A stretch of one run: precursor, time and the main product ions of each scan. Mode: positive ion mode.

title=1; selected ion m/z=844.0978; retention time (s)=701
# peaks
89.0598;2,117.0908;2,133.0839;4,161.1189;1,221.1376;1,233.1765;1,272.2027;3,289.1637;3
301.2194;3,301.7220;2,307.2655;8,308.2644;2,330.2398;4,333.1889;8,334.1962;2,375.2023;3
377.2141;7,419.2328;2,433.2363;2,437.2430;1,450.2449;1,477.2696;3,717.5311;1,841.0916;1
841.6047;3,842.1210;1,842.2728;3,844.0983;100

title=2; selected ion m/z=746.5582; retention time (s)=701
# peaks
89.0605;62,133.0865;68,141.1632;53,177.1123;100,235.1794;97,264.2037;92,264.7027;96,289.1658;82
293.2227;54,307.2672;61,333.1868;63,679.4590;60

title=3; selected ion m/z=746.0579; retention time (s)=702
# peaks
117.0917;48,133.0835;53,183.2109;35,221.1394;27,235.1769;83,264.2017;100,289.1676;61,293.2208;57
301.2769;32,333.1912;90,389.2215;29,737.4952;32,744.4717;26

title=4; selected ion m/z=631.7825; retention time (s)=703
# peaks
289.1657;59,333.1914;100,377.2158;100,438.2883;45,467.3113;49,525.3572;55,563.3835;50

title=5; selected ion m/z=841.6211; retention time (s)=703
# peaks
133.0859;34,161.1218;15,166.0894;16,177.1110;21,184.0753;15,197.2288;13,221.1403;22,233.1812;22
239.1420;19,263.2357;23,289.1630;51,301.2191;73,301.7239;18,302.2178;13,307.2626;100,308.2277;17
308.2721;42,309.2785;17,330.2414;29,330.7437;16,331.1746;28,333.1915;75,375.2057;21,377.2162;65
419.2308;22,678.9150;13,838.6091;15,838.9154;15,839.5942;15,841.6179;37

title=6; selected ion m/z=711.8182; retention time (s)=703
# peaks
289.1616;6,333.1877;13,377.2189;17,419.2330;8,711.8154;100

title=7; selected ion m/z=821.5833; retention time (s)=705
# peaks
89.0609;2,111.1162;1,133.0840;2,177.1162;2,183.2150;2,250.1860;2,257.1895;1,264.2041;2
279.2056;4,279.7110;2,284.1994;1,289.1604;3,307.2658;6,308.2247;3,315.2935;1,333.1892;11
334.1970;1,375.2044;2,377.2171;5,389.2157;1,413.2847;1,419.2306;1,433.2468;2,477.2728;2
795.5545;2,818.5600;3,819.0945;2,819.5935;2,819.8726;1,821.5822;100

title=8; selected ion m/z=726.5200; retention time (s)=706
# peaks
117.0928;2,133.0859;2,177.1131;2,242.1859;4,271.2094;3,271.7143;2,333.1921;3,607.3965;2
685.3597;2,685.4398;45,686.4476;23,687.4444;8,724.4979;3,726.5192;100

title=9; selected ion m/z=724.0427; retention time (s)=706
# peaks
289.1638;5,495.2763;5,551.3333;9,607.3942;8,663.4561;6,685.4405;100,686.4431;32,687.4470;7

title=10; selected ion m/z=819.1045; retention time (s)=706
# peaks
117.0886;27,133.0883;30,177.1145;17,250.1837;27,255.1538;18,265.1659;17,279.2052;72,279.7107;18
289.1661;67,307.2669;87,308.2263;65,308.2605;28,308.7241;24,313.2000;18,333.1897;100,337.2451;17
375.1955;34,377.2161;91,433.2455;39,477.2729;21,816.5903;19,819.1089;18

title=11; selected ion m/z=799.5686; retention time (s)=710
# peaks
133.0851;3,177.1136;3,221.1400;2,257.2018;4,286.2168;3,289.1633;4,307.2653;3,315.2363;2
333.1901;4,377.2152;2,389.2100;2,433.2440;2,795.5439;2,796.0678;2,797.0919;2,797.5865;3
799.5684;100

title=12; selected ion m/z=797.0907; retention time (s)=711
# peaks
89.0593;45,113.1354;39,177.1115;48,221.1376;50,257.1983;72,286.2089;66,286.7094;30,289.1658;82
307.2636;54,315.2354;61,333.1888;100,377.2214;45,389.2155;43,794.8602;36,795.5452;48,797.0891;30

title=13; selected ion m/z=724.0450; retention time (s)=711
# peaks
89.0606;21,133.0835;26,144.0758;19,289.1624;33,307.2680;19,333.1813;22,685.4398;100,686.4297;30
701.4904;20,721.1696;20

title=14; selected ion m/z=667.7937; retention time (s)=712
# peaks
117.0889;3,155.0962;3,279.2057;3,289.1616;4,333.1896;6,377.2180;6,421.2480;3,505.3335;3
554.3739;4,667.7921;100

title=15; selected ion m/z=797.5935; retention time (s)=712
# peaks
89.0598;37,133.0861;44,175.1367;33,255.1597;32,257.1971;49,257.2498;28,264.1977;29,286.2151;74
286.7150;40,289.1638;48,307.2646;100,315.2346;37,333.1911;100,334.1937;27,377.2130;50,389.2167;39
419.2266;26,433.2451;26,795.5436;48

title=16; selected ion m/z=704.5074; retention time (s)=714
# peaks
133.0865;3,682.1201;3,682.4639;3,701.4745;12,701.8088;9,702.1488;5,702.4751;5,704.5092;100

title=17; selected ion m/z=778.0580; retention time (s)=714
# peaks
89.0584;2,133.0854;6,235.1777;3,264.1995;8,289.1572;3,333.1957;5,774.8634;11,775.2028;11
775.5309;9,775.8602;4,778.0568;100

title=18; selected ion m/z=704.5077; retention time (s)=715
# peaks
682.4548;2,701.4764;10,701.8118;10,702.1514;5,702.4929;3,704.5101;100

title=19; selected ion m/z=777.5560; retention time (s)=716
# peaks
99.1185;2,117.0898;2,127.1418;2,133.0864;4,177.1150;3,221.1370;3,235.1783;2,264.2032;3
289.1654;6,293.2186;2,307.2657;2,333.1862;3,774.8587;4,775.1886;10,775.5255;5,775.8621;2
777.5578;100

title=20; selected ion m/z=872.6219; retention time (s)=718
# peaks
97.1026;1,133.0845;4,144.0786;2,177.1172;1,188.1032;2,239.1443;2,245.2330;1,246.2284;1
279.2064;2,284.1944;1,286.2116;2,289.1637;4,301.2176;4,301.7245;2,307.2643;17,308.2658;4
330.2403;6,330.7450;2,331.1779;1,333.1882;5,375.1807;2,375.2065;2,377.2144;3,399.2732;1
419.2318;2,421.2447;2,542.3796;1,585.4059;1,701.3928;1,765.5067;1,778.8723;2,795.5506;1
821.6173;2,870.1112;2,870.6327;5,872.6145;100

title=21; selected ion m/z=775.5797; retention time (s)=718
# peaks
117.0916;34,133.0857;38,177.1151;33,197.2218;27,221.1367;55,264.2000;58,289.1619;100,293.2273;40
307.2679;46,333.1945;46

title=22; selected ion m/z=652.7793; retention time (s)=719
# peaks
177.1150;4,289.1659;5,333.1861;7,377.2190;7,419.2049;4,652.7827;100

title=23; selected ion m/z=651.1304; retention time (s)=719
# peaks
89.0602;57,289.1667;95,333.1875;77,377.2175;100,621.4141;64

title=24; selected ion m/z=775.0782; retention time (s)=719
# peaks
89.0605;37,99.1180;36,133.0891;57,221.1392;63,235.1782;34,289.1651;100,293.2238;34,333.1902;74
433.2378;45

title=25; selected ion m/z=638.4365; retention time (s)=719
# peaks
333.1858;6,337.1098;5,638.4391;100

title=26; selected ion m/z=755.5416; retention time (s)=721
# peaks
117.0926;3,221.1394;3,307.2662;4,702.4828;4,755.5408;100

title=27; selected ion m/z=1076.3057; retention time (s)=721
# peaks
81.0721;4,121.1044;5,133.0867;8,151.1062;5,239.1495;4,245.2300;8,263.2399;11,281.2491;4
307.2647;100,308.2700;22,309.2760;7,963.6234;11,964.6329;7,1007.6459;4,1008.6552;4,1072.7449;7
1073.0757;11,1073.4108;10,1073.7433;12,1074.0759;15,1074.4376;12,1074.7737;9,1076.3052;87

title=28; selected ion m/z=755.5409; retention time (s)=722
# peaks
133.0882;3,289.1654;2,307.2645;2,333.1927;3,755.5427;100

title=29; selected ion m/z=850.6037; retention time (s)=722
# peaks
83.0876;2,89.0617;3,117.0898;2,133.0845;2,166.0903;1,169.1951;2,177.1145;2,221.1412;3
263.2396;2,264.2052;2,279.2077;6,289.1610;5,307.2646;15,308.2278;5,308.2636;3,308.7263;2
309.2816;2,333.1899;4,334.1956;2,337.2493;2,377.2163;3,419.2322;2,433.2479;2,477.2711;2
848.1022;2,848.5651;2,848.6121;3,850.6039;100

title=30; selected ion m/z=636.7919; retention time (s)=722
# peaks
289.1657;100,333.1885;75,377.2091;85,496.8326;77,621.4202;75,634.4579;90

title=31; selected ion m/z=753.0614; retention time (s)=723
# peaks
242.1871;50,271.7052;39,289.1656;56,749.5215;34,750.1779;80,750.5050;100,750.8541;54

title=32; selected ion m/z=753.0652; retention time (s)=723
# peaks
97.1017;36,117.0891;33,133.0897;54,177.1132;51,242.1900;44,289.1653;63,730.8299;33,749.5110;34
750.1708;78,750.5120;100,750.8473;61,751.1782;35

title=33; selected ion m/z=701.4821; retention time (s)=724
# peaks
165.0914;5,289.1715;6,333.1931;10,377.2132;6,583.3931;5,701.4791;100

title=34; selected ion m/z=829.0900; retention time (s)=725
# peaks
117.0911;2,133.0834;2,177.1124;2,257.1946;6,286.2161;3,289.1631;5,307.2627;10,308.2622;3
315.7389;2,331.1774;3,333.1927;5,389.2176;3,678.4688;2,795.5324;2,826.6240;3,829.0916;100

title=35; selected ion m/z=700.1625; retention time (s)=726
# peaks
89.0607;55,165.0925;66,289.1631;99,333.1920;68,377.2267;100,525.8560;74,554.3705;66

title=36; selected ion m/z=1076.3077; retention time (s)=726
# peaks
89.0610;5,109.1011;4,123.1181;5,133.0864;6,239.1530;7,245.2252;9,263.2390;23,307.2660;100
308.2701;21,309.2744;6,963.6274;11,964.6403;6,965.6362;6,1059.0702;4,1072.7433;5,1073.4177;10
1073.7559;11,1074.0145;4,1074.0941;12,1074.4268;12,1074.7664;12,1076.3051;93

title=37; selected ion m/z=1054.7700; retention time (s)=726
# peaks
89.0617;5,133.0840;10,161.1346;5,163.1472;5,175.1485;6,193.1612;4,195.1253;5,239.1471;8
245.2261;11,246.2290;6,263.2394;23,264.2416;4,281.2481;8,289.2595;4,307.2104;4,307.2643;100
308.2685;19,309.2800;8,613.9312;5,919.5780;5,963.6269;7,964.6453;5,1050.7278;4,1052.7153;8
1053.0795;8

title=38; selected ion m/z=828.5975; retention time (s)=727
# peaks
133.0875;2,257.1909;3,286.2137;6,286.7197;2,289.1604;3,290.1612;2,301.2739;2,307.2625;6
308.2695;2,315.2367;2,333.1910;5,377.2172;3,389.2155;2,399.2762;2,457.3249;2,826.6028;2
828.5896;100

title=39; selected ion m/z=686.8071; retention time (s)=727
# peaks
316.2234;7,333.1882;7,377.2143;5,682.9996;8,683.4532;8,683.4954;13,686.8038;100

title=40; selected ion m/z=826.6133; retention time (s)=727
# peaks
117.0885;32,133.0868;45,144.0782;36,257.1935;72,286.2126;100,286.7142;28,289.1656;60,307.2656;61
308.2695;40,315.7357;31,333.1915;88,377.2207;64,389.2247;28,823.5452;32

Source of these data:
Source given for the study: food metagenome
Mass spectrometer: maXis
Study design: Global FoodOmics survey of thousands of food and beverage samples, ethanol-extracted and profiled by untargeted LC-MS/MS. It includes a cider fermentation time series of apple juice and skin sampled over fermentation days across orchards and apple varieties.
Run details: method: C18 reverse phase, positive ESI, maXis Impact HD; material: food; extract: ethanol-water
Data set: GFOP - Food - Plate1-26;28
MassIVE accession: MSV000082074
